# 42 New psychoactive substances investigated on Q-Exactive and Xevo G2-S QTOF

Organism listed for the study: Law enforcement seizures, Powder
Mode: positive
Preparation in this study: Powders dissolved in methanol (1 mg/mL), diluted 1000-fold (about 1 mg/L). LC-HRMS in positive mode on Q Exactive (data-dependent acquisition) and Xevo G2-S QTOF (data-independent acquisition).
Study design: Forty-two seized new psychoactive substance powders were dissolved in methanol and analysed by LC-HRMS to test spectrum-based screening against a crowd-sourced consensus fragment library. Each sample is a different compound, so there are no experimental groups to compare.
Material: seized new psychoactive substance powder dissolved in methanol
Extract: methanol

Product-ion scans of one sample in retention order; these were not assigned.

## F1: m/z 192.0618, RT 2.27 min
mz,intensity
59.050,8
82.014,6
86.994,7
100.025,16
105.004,7
110.010,12
118.035,5
128.019,100
129.022,15
130.017,12
146.030,22
151.036,5
166.984,5

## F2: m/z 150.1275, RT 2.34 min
mz,intensity
68.984,5
73.066,5
82.015,9
86.993,16
89.060,47
100.025,37
105.005,21
110.010,9
118.035,16
128.019,100
129.021,10
134.060,11
146.030,20
150.128,43

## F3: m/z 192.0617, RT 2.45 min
mz,intensity
59.050,7
82.015,5
86.994,7
100.025,15
105.004,7
110.010,12
118.035,5
128.019,100
129.022,17
130.019,12
146.030,23
147.033,4
151.036,4

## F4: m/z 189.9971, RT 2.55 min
mz,intensity
82.014,5
86.994,7
100.025,14
105.004,6
110.010,13
124.960,5
128.019,100
146.030,21
149.024,4
151.036,5
164.983,17
166.981,22

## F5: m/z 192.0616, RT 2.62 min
mz,intensity
59.050,7
68.984,5
82.014,8
86.994,10
100.025,23
105.005,10
110.009,13
118.035,6
128.019,100
129.022,17
130.019,12
146.030,22
147.033,5
151.036,4
166.984,4

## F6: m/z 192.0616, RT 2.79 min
mz,intensity
59.050,7
68.984,4
82.014,7
86.994,11
100.025,20
105.004,10
110.009,11
118.035,6
128.019,100
129.021,15
130.018,10
146.030,21
151.036,4
166.982,4

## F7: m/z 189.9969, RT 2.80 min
mz,intensity
82.014,5
86.994,6
100.025,13
105.004,6
110.009,13
118.035,4
124.960,5
128.019,100
146.030,22
149.025,5
151.036,5
164.983,15
166.981,23

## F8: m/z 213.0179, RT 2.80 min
mz,intensity
84.961,100
88.077,26
88.954,76
102.972,18
106.964,7
125.988,20
129.981,15
143.999,40
147.992,20

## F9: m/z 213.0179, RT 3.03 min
mz,intensity
84.960,100
88.072,6
88.076,32
88.953,78
102.971,9
106.965,14
120.982,4
125.988,15
129.980,7
143.997,46
147.992,27
162.008,7

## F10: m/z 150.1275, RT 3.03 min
mz,intensity
59.050,4
68.984,6
82.015,11
86.993,17
89.060,54
100.025,40
101.027,4
105.004,21
110.009,10
118.035,16
123.015,5
128.019,100
129.020,10
134.060,9
146.030,25
150.128,51

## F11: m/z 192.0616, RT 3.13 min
mz,intensity
59.050,8
82.014,5
86.994,7
100.025,13
105.004,7
110.009,11
128.019,100
129.022,15
130.018,12
146.030,24
151.036,5
166.982,4

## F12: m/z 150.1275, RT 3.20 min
mz,intensity
73.066,5
82.015,9
86.993,14
89.060,49
100.025,40
105.004,22
110.010,10
118.035,18
123.015,5
128.019,100
129.021,10
134.060,10
146.030,27
150.128,45

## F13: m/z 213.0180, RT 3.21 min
mz,intensity
84.960,100
88.076,21
88.953,67
95.050,6
102.972,14
106.964,7
124.975,5
125.988,18
129.980,6
135.118,4
143.997,30
147.990,24

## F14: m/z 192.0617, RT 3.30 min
mz,intensity
59.050,6
86.994,7
100.025,16
105.004,8
110.010,13
118.035,5
128.019,100
129.022,15
130.018,12
146.030,24
151.036,5

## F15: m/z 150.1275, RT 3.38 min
mz,intensity
68.984,5
82.014,10
86.993,13
89.060,49
100.025,44
105.004,25
110.010,10
118.035,17
123.015,4
128.019,100
129.022,7
134.060,8
146.030,25
150.128,45

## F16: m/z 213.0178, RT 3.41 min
mz,intensity
84.960,100
88.076,28
88.954,80
102.972,18
106.965,12
125.988,16
129.981,6
143.999,29
147.992,24
162.009,5

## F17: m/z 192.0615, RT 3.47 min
mz,intensity
59.050,6
82.014,5
86.994,7
100.025,15
105.004,8
110.010,12
118.035,5
128.019,100
129.022,14
130.018,12
146.030,24
151.036,6
166.984,4

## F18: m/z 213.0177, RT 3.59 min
mz,intensity
84.960,100
88.076,33
88.953,97
102.972,18
106.965,15
125.988,21
129.980,10
133.103,5
143.998,38
147.990,30
171.150,5
184.131,4

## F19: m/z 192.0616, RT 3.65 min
mz,intensity
59.050,7
82.014,5
86.994,7
100.025,15
105.005,7
110.010,13
118.037,5
128.019,100
129.022,17
130.018,13
146.030,22
147.031,5
151.036,5
166.981,4

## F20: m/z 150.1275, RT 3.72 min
mz,intensity
68.984,6
73.066,5
82.015,12
86.994,14
89.060,56
100.025,40
101.027,4
105.004,23
110.010,11
118.035,14
128.019,100
129.022,9
134.060,10
146.030,26
150.128,49

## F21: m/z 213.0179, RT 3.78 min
mz,intensity
81.071,4
84.960,98
88.076,27
88.953,100
95.087,5
102.972,14
106.964,12
125.988,14
129.980,7
143.997,33
147.992,17

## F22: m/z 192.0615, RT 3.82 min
mz,intensity
59.050,7
82.015,5
86.994,8
100.025,16
105.004,7
110.010,12
118.035,5
128.019,100
129.022,17
130.017,13
146.030,20
151.036,6

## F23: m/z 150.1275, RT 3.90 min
mz,intensity
59.050,5
68.984,6
82.014,12
86.993,18
89.060,51
100.025,40
105.004,22
110.010,10
118.035,17
123.016,5
128.019,100
129.022,10
134.060,12
146.030,24
150.128,55

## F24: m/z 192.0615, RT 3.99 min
mz,intensity
59.050,6
82.014,5
86.994,6
100.025,15
105.004,6
110.009,12
118.035,5
128.019,100
129.022,17
130.018,10
146.030,21
151.036,5

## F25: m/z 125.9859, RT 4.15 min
mz,intensity
81.071,6
84.960,50
92.117,4
99.082,5
102.971,12
106.066,4
124.040,5
124.078,14
124.087,100

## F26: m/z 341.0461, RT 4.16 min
mz,intensity
236.061,6
236.083,100
237.087,14
238.080,21
318.032,17
320.029,12
341.047,5

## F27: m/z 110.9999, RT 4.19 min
mz,intensity
67.056,22
70.066,34
87.005,100
92.118,22

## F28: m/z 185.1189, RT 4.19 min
mz,intensity
84.960,100
102.971,17
113.965,7
120.982,5
125.986,9
143.997,22
185.120,13

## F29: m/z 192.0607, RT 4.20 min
mz,intensity
59.050,5
82.015,5
86.994,6
100.025,15
105.004,7
110.009,13
118.035,5
128.019,100
129.022,17
130.018,11
146.030,22
151.036,5

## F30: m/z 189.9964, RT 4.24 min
mz,intensity
82.015,4
86.994,6
100.025,11
105.004,5
110.010,13
118.035,4
128.019,100
146.030,22
149.023,4
151.036,7
164.983,15
166.981,20

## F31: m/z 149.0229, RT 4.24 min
mz,intensity
64.928,23
82.015,6
86.994,7
89.060,18
100.025,24
105.004,11
105.955,5
110.010,5
118.035,10
123.965,100
128.019,54
134.061,5
146.030,16
146.982,5
149.023,16

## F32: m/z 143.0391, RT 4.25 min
mz,intensity
59.061,4
62.930,14
79.019,14
88.024,11
103.957,8
121.966,100

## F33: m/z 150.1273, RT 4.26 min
mz,intensity
68.984,6
82.014,10
86.994,15
89.060,50
100.025,43
105.004,21
110.009,9
118.037,14
123.016,5
128.019,100
129.020,8
134.062,8
146.030,26
150.128,55

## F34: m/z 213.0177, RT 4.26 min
mz,intensity
84.960,100
88.076,25
88.953,83
92.115,5
102.972,15
106.965,15
125.988,16
129.981,7
143.997,29
147.980,6
147.990,24

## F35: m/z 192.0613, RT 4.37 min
mz,intensity
59.050,6
82.014,6
86.994,7
100.025,16
105.005,7
110.010,14
118.035,4
128.019,100
129.022,17
130.017,12
146.030,24
147.033,4
151.036,7

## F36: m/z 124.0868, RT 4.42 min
mz,intensity
56.966,6
79.019,17
83.062,3
84.961,8
88.024,13
106.066,3
122.097,68
124.087,100

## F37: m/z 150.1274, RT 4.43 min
mz,intensity
68.983,8
73.066,4
82.015,11
86.993,14
87.046,4
89.060,50
100.025,43
105.004,23
110.009,11
118.036,17
123.015,5
128.019,100
129.023,9
134.060,10
146.030,27
147.033,4
150.128,51

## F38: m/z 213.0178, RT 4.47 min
mz,intensity
84.960,100
88.077,33
88.953,100
95.087,5
102.972,17
106.964,10
120.982,7
125.988,21
129.980,14
133.087,5
143.987,7
143.997,41
147.990,32
166.003,4

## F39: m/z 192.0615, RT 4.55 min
mz,intensity
59.050,5
82.014,5
86.994,7
100.025,15
105.004,8
110.009,12
118.035,5
128.019,100
129.020,16
130.017,12
146.030,21
147.033,4
151.035,8

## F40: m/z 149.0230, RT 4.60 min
mz,intensity
64.928,23
73.066,4
82.015,5
86.993,7
89.060,18
100.025,16
105.005,12
105.955,6
110.010,6
118.035,8
123.965,100
124.969,4
128.019,51
146.030,14
146.982,5
149.023,12

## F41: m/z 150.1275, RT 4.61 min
mz,intensity
68.983,7
82.015,8
86.993,15
89.060,47
100.025,40
105.004,19
110.010,12
118.035,16
123.016,5
128.019,100
129.022,9
134.060,9
146.030,23
150.128,59

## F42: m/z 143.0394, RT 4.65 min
mz,intensity
59.061,4
62.930,13
79.018,15
88.024,13
103.956,7
121.966,100

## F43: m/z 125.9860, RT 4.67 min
mz,intensity
81.071,18
84.960,33
102.972,4
124.078,14
124.087,100

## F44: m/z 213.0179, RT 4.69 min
mz,intensity
81.071,4
84.960,98
88.076,23
88.953,100
102.972,16
106.965,15
125.988,18
129.981,15
143.998,20
147.990,22

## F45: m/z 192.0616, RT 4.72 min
mz,intensity
59.050,5
82.014,5
86.994,8
100.025,14
105.004,7
110.010,11
118.037,5
128.019,100
129.022,16
130.018,10
146.030,23
151.036,6

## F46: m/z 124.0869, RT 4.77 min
mz,intensity
56.966,3
79.019,17
84.961,7
88.025,11
122.097,63
124.087,100

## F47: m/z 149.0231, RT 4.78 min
mz,intensity
64.928,23
82.015,5
86.994,6
89.060,15
100.025,19
105.004,13
105.954,7
110.010,6
118.037,9
123.965,100
124.969,5
128.019,51
146.030,10
146.982,5
149.023,10

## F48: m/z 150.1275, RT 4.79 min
mz,intensity
68.983,5
73.066,5
82.014,11
86.993,15
89.060,48
100.025,40
105.004,23
110.010,12
118.035,17
128.019,100
129.022,8
134.060,9
146.030,26
150.128,59

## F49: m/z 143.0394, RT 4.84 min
mz,intensity
59.061,4
62.930,13
79.019,18
88.024,12
103.957,7
120.024,4
121.966,100

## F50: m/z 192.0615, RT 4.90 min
mz,intensity
59.050,6
82.015,5
86.994,7
100.025,15
105.004,7
110.009,12
118.035,5
128.019,100
129.022,17
130.018,12
146.030,23
151.036,6

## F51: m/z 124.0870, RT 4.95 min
mz,intensity
79.019,13
83.062,3
84.961,9
88.024,20
122.097,72
124.087,100

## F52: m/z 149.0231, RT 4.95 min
mz,intensity
64.928,22
82.015,6
86.994,6
89.060,15
100.025,18
105.004,10
105.955,5
110.010,6
118.035,7
123.965,100
124.969,4
128.019,50
146.030,11
146.981,8
149.024,11

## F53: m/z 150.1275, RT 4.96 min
mz,intensity
68.983,5
82.014,13
86.993,16
89.060,50
100.025,43
105.004,24
110.010,11
118.035,13
123.015,5
128.019,100
129.020,9
134.060,9
146.030,22
150.128,62

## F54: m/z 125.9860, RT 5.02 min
mz,intensity
58.066,6
81.071,4
84.961,17
102.972,6
124.078,13
124.087,100

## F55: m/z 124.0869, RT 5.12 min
mz,intensity
56.966,6
79.019,14
84.961,6
88.024,15
96.046,3
122.097,66
124.087,100

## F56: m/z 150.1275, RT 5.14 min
mz,intensity
68.983,6
82.014,12
86.993,15
89.060,51
100.025,39
105.004,23
110.009,12
118.035,14
123.015,5
128.019,100
129.021,9
134.060,9
146.030,23
150.128,63

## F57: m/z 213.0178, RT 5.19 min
mz,intensity
84.960,100
88.076,30
88.953,84
89.061,4
102.972,17
106.965,15
125.988,19
129.980,13
143.997,38
147.992,22

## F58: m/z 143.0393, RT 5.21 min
mz,intensity
62.930,13
79.019,9
88.024,11
103.956,8
121.966,100

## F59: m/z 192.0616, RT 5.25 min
mz,intensity
59.050,6
82.015,6
86.994,7
100.025,16
105.004,7
110.009,13
128.019,100
129.021,17
130.018,11
146.030,23
151.035,7

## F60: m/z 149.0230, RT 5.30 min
mz,intensity
64.928,24
82.015,4
86.994,6
89.060,17
100.025,16
105.004,9
105.955,6
110.010,6
118.036,6
123.964,100
128.019,45
146.032,9
146.982,4
149.024,10

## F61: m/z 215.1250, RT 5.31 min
mz,intensity
84.960,46
88.077,12
88.954,7
92.951,10
102.972,6
107.902,5
111.045,12
143.998,8
155.072,24
173.083,33
215.125,100

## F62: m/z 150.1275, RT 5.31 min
mz,intensity
68.983,7
82.014,11
86.993,17
89.060,55
100.025,44
105.004,23
110.010,10
118.035,16
123.015,6
128.019,100
129.021,12
134.060,10
146.030,28
148.113,4
150.128,68

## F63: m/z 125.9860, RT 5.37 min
mz,intensity
81.071,13
84.961,19
124.078,16
124.087,100

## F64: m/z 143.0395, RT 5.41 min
mz,intensity
62.930,12
79.019,14
88.024,10
103.957,7
121.966,100

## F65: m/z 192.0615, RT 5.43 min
mz,intensity
59.050,5
82.014,5
86.994,7
100.025,14
105.004,7
110.010,12
118.035,5
128.019,100
129.022,16
130.017,12
146.030,23
151.035,7

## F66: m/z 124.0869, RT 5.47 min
mz,intensity
56.966,3
79.019,9
84.961,6
88.024,12
122.097,61
124.087,100

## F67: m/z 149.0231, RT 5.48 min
mz,intensity
64.928,21
82.015,5
86.993,7
89.060,13
100.025,18
105.005,9
105.955,5
118.036,6
123.964,100
124.969,5
128.019,44
146.030,10
146.981,6
149.025,8

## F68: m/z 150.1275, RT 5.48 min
mz,intensity
68.984,6
82.015,11
86.993,16
89.060,48
100.025,39
105.005,17
110.010,11
118.035,19
128.019,100
129.022,10
134.062,10
146.030,24
150.128,73

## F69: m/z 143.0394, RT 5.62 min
mz,intensity
62.930,14
79.018,10
88.024,8
103.957,7
121.966,100

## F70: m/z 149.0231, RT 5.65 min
mz,intensity
64.928,23
86.994,5
89.060,13
100.025,15
105.004,7
105.955,5
110.010,5
118.035,7
123.965,100
124.969,5
128.019,38
146.030,8
146.980,7
149.023,8

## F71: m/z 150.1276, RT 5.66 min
mz,intensity
68.983,8
82.015,13
86.993,14
89.060,47
100.025,40
105.004,22
110.009,12
118.035,16
128.019,100
129.021,9
134.060,10
146.030,24
150.128,73

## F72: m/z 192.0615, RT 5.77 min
mz,intensity
59.050,5
82.014,5
86.994,7
100.025,16
105.005,7
110.010,12
118.037,5
128.019,100
129.022,16
130.019,11
146.030,22
147.031,4
151.036,8

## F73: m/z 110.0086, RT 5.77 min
mz,intensity
67.056,26
69.046,28
70.066,32
108.082,100

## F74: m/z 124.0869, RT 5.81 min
mz,intensity
56.966,6
79.019,11
83.062,7
84.961,6
88.024,15
122.097,71
124.087,100
